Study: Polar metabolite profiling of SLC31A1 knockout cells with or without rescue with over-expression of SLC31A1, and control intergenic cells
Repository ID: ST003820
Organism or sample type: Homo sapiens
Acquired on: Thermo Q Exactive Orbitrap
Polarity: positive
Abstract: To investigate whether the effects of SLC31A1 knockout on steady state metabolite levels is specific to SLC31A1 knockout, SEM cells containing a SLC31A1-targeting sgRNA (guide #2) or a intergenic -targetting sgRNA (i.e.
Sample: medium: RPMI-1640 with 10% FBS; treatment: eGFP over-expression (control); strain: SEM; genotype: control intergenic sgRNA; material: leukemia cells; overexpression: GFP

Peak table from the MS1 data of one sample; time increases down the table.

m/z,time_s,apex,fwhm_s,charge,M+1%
147.984,189,1.7e5,16,-,-
268.175,189,1.7e5,16,-,-
315.152,189,1.5e5,11,-,-
191.093,191,9.4e5,24,-,-
324.065,191,6.4e5,32,-,-
233.915,191,5.7e5,14,-,-
102.055,191,4.6e5,21,-,-
235.913,191,4.4e5,16,-,-
154.043,191,4.0e5,13,-,-
311.107,191,3.4e5,19,-,-
204.087,191,2.3e5,43,-,-
220.108,191,1.7e5,21,-,-
355.063,192,1.7e6,18,1,21
170.092,192,1.5e6,21,-,-
385.169,192,1.0e6,66,-,-
529.234,192,6.7e5,24,-,-
179.103,192,6.2e5,18,-,-
192.086,192,5.6e5,19,-,-
145.097,192,5.4e5,19,-,-
385.155,192,5.4e5,30,-,-
250.093,192,5.2e5,16,-,-
511.210,192,4.5e5,29,-,-
188.128,192,3.6e5,80,-,-
479.184,192,3.5e5,24,-,-
551.216,192,3.0e5,19,-,-
218.081,192,2.4e5,19,-,-
415.211,192,2.0e5,33,-,-
399.064,192,2.0e5,11,-,-
231.119,192,1.7e5,16,-,-
106.086,192,1.7e5,13,-,-
252.109,192,1.6e5,14,-,-
247.173,192,1.5e5,11,-,-
238.107,194,1.1e6,35,1,12
146.081,194,2.8e5,19,-,-
280.039,194,1.8e5,10,-,-
172.097,194,1.7e5,16,-,-
248.134,196,1.0e6,37,-,-
247.094,196,8.7e5,32,-,-
156.065,196,7.0e5,34,-,-
504.888,196,3.2e5,22,-,-
